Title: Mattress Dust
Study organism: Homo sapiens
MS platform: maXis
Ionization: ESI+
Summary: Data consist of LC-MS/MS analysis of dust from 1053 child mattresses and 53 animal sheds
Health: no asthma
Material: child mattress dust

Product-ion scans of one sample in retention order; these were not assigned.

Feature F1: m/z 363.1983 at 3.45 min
strong (>30%): 363.199
medium (5-30%): 362.242

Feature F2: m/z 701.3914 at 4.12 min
strong (>30%): 701.392

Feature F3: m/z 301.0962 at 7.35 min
strong (>30%): 286.073 301.096
medium (5-30%): 258.079 264.266 282.276 287.076
weak (<5%): 252.269 283.281

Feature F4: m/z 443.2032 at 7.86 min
strong (>30%): 142.936 443.204
medium (5-30%): 308.294 363.244

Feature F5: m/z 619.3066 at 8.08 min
strong (>30%): 619.308
medium (5-30%): 499.358
weak (<5%): 500.364

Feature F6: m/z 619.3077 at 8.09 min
strong (>30%): 619.309
medium (5-30%): 499.364

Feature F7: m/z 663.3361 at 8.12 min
strong (>30%): 663.336
weak (<5%): 543.389 544.383

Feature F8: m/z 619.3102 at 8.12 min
strong (>30%): 619.311
medium (5-30%): 499.365
weak (<5%): 133.083 539.352

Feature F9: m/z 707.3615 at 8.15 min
strong (>30%): 707.361
weak (<5%): 588.411 606.421 607.430

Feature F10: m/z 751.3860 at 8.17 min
strong (>30%): 751.387
weak (<5%): 650.448 651.453

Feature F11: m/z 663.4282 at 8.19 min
strong (>30%): 663.428
weak (<5%): 661.450

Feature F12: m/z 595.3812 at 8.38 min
strong (>30%): 595.381
weak (<5%): 509.262
